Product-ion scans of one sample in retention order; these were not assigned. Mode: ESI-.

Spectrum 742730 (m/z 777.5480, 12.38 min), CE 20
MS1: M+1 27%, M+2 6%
<peaks>
253.215   241
254.220   113
255.231   79
256.240   28
281.244   101
282.247   38
716.523   65
717.525   999
717.621   29
718.524   66
</peaks>

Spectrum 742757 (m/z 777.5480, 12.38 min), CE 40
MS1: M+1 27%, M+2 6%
<peaks>
224.066   189
227.199   160
228.209   106
253.217   999
254.222   367
255.231   559
256.236   650
281.251   303
282.252   108
392.212   62
</peaks>

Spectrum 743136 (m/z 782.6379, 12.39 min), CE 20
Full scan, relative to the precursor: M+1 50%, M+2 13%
<peaks>
254.103   34
274.271   44
651.541   16
690.101   41
722.541   23
722.616   999
723.498   15
723.615   157
724.477   15
724.651   23
</peaks>

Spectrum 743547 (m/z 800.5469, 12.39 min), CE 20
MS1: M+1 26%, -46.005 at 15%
<peaks>
152.995   70
281.248   440
282.252   254
307.262   83
308.263   71
419.243   51
536.310   21
699.078   45
798.918   29
800.552   999
</peaks>

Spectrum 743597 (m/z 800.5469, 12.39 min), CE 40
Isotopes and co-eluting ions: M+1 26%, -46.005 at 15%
<peaks>
152.996   312
209.022   205
254.219   98
279.235   430
281.247   666
282.251   752
307.266   999
308.265   755
309.278   204
310.281   181
</peaks>

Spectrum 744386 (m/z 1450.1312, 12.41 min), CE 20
<peaks>
687.546   441
688.543   63
690.483   34
747.568   999
747.735   39
748.567   112
1319.028   28
1390.105   146
1391.113   47
1450.136   454
</peaks>

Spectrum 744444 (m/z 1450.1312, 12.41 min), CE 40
<peaks>
122.984   26
279.231   20
616.469   25
687.543   999
687.983   19
688.551   62
689.499   19
747.562   191
747.640   16
748.552   15
</peaks>

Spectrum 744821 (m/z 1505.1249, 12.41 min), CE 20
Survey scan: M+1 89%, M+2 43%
<peaks>
687.542   365
688.546   50
738.476   27
747.564   999
748.511   37
748.568   50
795.364   26
802.556   119
1445.091   70
1505.118   332
</peaks>

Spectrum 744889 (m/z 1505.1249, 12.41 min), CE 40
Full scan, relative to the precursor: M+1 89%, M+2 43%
<peaks>
168.043   22
281.243   40
687.543   999
688.548   54
739.509   21
742.531   96
747.563   195
748.554   33
802.555   45
1346.927   28
</peaks>

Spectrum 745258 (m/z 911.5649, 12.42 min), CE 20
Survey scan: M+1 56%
<peaks>
152.994   30
173.042   56
241.008   52
297.041   40
307.262   26
419.252   63
447.002   7
628.054   13
788.878   12
911.562   999
</peaks>

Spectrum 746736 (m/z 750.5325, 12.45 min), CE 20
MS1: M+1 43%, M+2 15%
<peaks>
170.041   59
224.068   70
227.201   591
255.234   628
256.234   57
523.438   57
689.550   282
690.508   999
690.548   804
691.512   68
</peaks>

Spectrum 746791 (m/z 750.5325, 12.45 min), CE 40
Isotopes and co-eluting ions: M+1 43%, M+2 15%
<peaks>
168.045   304
169.044   73
170.047   226
227.202   523
230.207   105
255.231   999
256.234   138
281.249   69
452.278   82
690.551   234
</peaks>

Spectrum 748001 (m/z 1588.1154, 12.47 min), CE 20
<peaks>
211.431   39
829.557   18
885.548   999
886.494   32
886.552   114
886.873   26
887.559   63
887.776   25
890.307   71
1588.110   668
</peaks>

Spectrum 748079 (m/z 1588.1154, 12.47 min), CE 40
<peaks>
112.984   41
565.011   20
831.056   21
885.550   999
885.677   11
886.503   31
886.550   80
886.871   14
887.124   15
1571.252   16
</peaks>

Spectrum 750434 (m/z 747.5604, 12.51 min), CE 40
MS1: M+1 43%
<peaks>
140.010   153
168.044   652
229.197   185
255.236   156
281.245   254
283.246   187
328.235   148
687.454   159
687.547   999
688.548   191
</peaks>

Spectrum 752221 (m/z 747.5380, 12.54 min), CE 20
<peaks>
255.233   57
281.248   132
284.245   62
327.232   152
328.235   102
391.225   39
436.280   89
437.287   61
687.545   999
688.548   146
</peaks>

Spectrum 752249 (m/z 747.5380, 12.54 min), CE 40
<peaks>
152.993   232
168.042   207
255.233   504
281.247   999
282.248   60
283.240   91
328.240   124
436.285   84
687.543   632
688.566   90
</peaks>

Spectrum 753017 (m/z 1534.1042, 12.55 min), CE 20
<peaks>
409.145   81
716.525   390
742.541   192
748.529   81
776.547   999
777.547   114
802.561   946
1007.893   112
1474.081   116
1534.102   482
</peaks>

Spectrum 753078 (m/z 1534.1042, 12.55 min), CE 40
<peaks>
152.549   77
253.217   180
255.234   225
716.522   973
717.520   97
742.541   999
743.537   73
776.542   234
777.534   72
802.558   194
</peaks>

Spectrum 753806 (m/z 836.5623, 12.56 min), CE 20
<peaks>
222.996   97
255.229   45
281.243   49
283.244   64
327.232   484
409.242   44
467.328   40
776.561   999
776.838   57
777.564   178
</peaks>

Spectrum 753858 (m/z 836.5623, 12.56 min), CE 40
<peaks>
177.164   297
241.011   660
253.216   999
255.232   468
256.237   445
282.247   347
283.242   603
315.047   428
327.229   579
466.325   425
</peaks>

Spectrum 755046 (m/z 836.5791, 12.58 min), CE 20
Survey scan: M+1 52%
<peaks>
254.224   36
283.235   27
327.231   124
419.267   38
421.260   28
466.330   61
749.507   29
776.561   999
777.568   109
791.017   23
</peaks>

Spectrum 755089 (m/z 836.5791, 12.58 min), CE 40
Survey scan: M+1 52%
<peaks>
152.995   276
241.014   330
255.232   279
256.238   273
281.245   382
283.239   563
283.259   418
284.243   312
327.233   999
466.326   643
</peaks>

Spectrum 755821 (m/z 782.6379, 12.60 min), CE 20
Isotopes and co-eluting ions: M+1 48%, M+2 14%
<peaks>
113.990   28
122.986   21
168.044   36
213.016   31
306.260   13
605.003   28
722.615   999
722.716   13
722.937   11
723.625   91
</peaks>

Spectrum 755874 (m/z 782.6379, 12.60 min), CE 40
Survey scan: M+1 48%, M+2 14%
<peaks>
168.043   298
279.233   110
431.994   36
486.013   110
619.044   27
722.616   999
723.324   47
723.614   163
724.021   20
724.558   32
</peaks>

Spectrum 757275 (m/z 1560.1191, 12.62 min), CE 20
<peaks>
716.526   57
742.537   270
743.539   66
776.540   78
802.561   999
803.562   65
828.573   198
1500.093   100
1500.923   30
1560.119   306
</peaks>

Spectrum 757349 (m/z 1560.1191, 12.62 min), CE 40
<peaks>
253.217   42
279.233   51
281.247   35
716.524   97
742.538   999
743.545   66
768.552   151
769.549   57
802.558   369
811.464   38
</peaks>

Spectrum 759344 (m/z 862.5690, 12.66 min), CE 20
<peaks>
152.992   143
177.165   97
241.013   207
327.232   447
419.250   112
420.746   50
553.280   53
802.056   56
802.575   999
803.568   187
</peaks>

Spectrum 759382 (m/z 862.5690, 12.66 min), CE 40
<peaks>
241.013   308
255.234   214
281.249   999
282.251   280
283.260   224
327.231   716
415.224   178
492.341   189
580.286   157
581.301   144
</peaks>

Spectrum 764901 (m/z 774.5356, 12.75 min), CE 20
<peaks>
131.085   69
253.218   109
281.246   124
282.251   61
283.244   94
283.258   64
327.232   224
328.240   72
634.984   41
774.538   999
</peaks>

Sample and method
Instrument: Agilent 6560 Ion Mobility
Run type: pooled QC
Method: negative mode, DDA, reversed phase lipidomics
This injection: material: Kidney; chromatography: Reversed phase; Thermo Hypersil GOLD aQ (100 x 2.1mm,1.9um)
Title: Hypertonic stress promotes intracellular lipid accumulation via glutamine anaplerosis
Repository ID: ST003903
